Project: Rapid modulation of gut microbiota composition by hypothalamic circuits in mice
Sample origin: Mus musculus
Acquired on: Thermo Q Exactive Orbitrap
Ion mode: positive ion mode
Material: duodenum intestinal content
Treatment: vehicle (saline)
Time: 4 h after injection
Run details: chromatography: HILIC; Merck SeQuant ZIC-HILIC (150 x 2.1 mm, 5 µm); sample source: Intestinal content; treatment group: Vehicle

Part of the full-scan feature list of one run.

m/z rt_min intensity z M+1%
234.079 3.76 6.7e5 - -
221.111 3.76 6.7e5 - -
83.058 3.76 4.4e5 - -
426.373 3.76 3.3e5 1 28
384.144 3.76 3.3e5 - -
144.175 3.76 2.5e5 - -
194.118 3.76 2.3e5 - -
152.050 3.76 2.0e5 - -
178.159 3.76 2.0e5 - -
251.106 3.76 1.2e5 - -
110.060 3.76 9.5e4 - -
218.165 3.76 7.6e4 - -
271.180 3.76 7.6e4 - -
433.229 3.76 7.4e4 - -
154.061 3.76 7.4e4 - -
659.481 3.76 7.0e4 2 96
647.338 3.76 6.1e4 - -
219.186 3.76 5.9e4 - -
206.154 3.76 5.8e4 - -
295.180 3.76 5.5e4 - -
196.133 3.76 5.4e4 - -
482.293 3.81 7.1e5 - -
84.057 3.81 5.6e5 - -
306.111 3.81 4.0e5 - -
152.107 3.81 2.6e5 - -
227.154 3.81 2.1e5 1 21
412.357 3.81 1.7e5 - -
446.224 3.81 1.3e5 - -
81.047 3.81 1.2e5 - -
286.176 3.81 1.1e5 - -
498.325 3.81 1.1e5 - -
428.352 3.81 1.1e5 - -
236.201 3.81 7.8e4 - -
402.198 3.81 6.6e4 - -
212.128 3.81 5.6e4 - -
182.081 3.81 4.4e4 - -
198.128 3.81 4.3e4 - -
440.250 3.81 4.3e4 - -
430.404 3.86 1.7e6 1 32
464.282 3.86 8.4e5 1 28
232.181 3.86 8.4e5 1 15
416.388 3.86 4.8e5 - -
205.170 3.86 2.0e5 - -
645.465 3.86 6.5e4 - -
326.171 3.86 5.1e4 - -
496.313 3.86 4.4e4 - -
210.128 3.92 2.7e5 - -
179.154 3.92 2.1e5 - -
172.206 3.92 1.8e5 - -
326.207 3.92 1.8e5 - -
392.173 3.92 1.2e5 - -
349.248 3.92 1.2e5 - -
196.108 3.92 1.0e5 - -
164.143 3.92 9.8e4 - -
183.076 3.92 9.5e4 - -
192.138 3.92 7.0e4 - -
220.170 3.92 4.8e4 - -
175.123 3.92 4.4e4 - -
81.048 3.92 4.2e4 - -
175.126 3.97 1.6e6 - -
155.154 3.97 3.5e5 - -
257.165 3.97 2.6e5 - -
269.165 3.97 2.5e5 - -
403.164 3.97 1.1e5 - -
182.154 3.97 1.1e5 - -
284.113 3.97 9.7e4 - -
176.143 3.97 8.9e4 - -
503.301 3.97 7.4e4 - -
442.266 3.97 7.1e4 - -
350.138 3.97 5.8e4 - -
242.248 3.97 4.4e4 - -
248.176 3.97 4.1e4 - -
226.123 4.03 9.9e5 - -
212.118 4.03 3.9e5 1 11
580.243 4.03 1.6e5 1 34
517.362 4.03 1.3e5 - -
84.066 4.03 7.6e4 - -
199.123 4.03 6.1e4 - -
211.108 4.03 4.3e4 - -
196.112 4.08 6.1e5 - -
186.222 4.08 4.1e5 1 13
222.185 4.08 2.8e5 1 13
414.321 4.08 2.0e5 - -
526.264 4.08 1.9e5 1 30
517.370 4.08 1.1e5 1 23
545.293 4.08 6.2e4 - -
384.186 4.08 5.7e4 - -
517.382 4.08 5.2e4 - -
534.357 4.08 5.1e4 - -
262.180 4.08 4.9e4 - -
191.154 4.13 5.6e5 - -
180.138 4.13 3.8e5 1 11
142.159 4.13 3.5e5 - -
243.149 4.13 2.6e5 - -
165.139 4.13 2.3e5 - -
447.128 4.13 1.6e5 - -
126.055 4.13 1.6e5 - -
184.112 4.13 1.5e5 - -
165.127 4.13 1.1e5 - -
227.139 4.13 6.1e4 - -
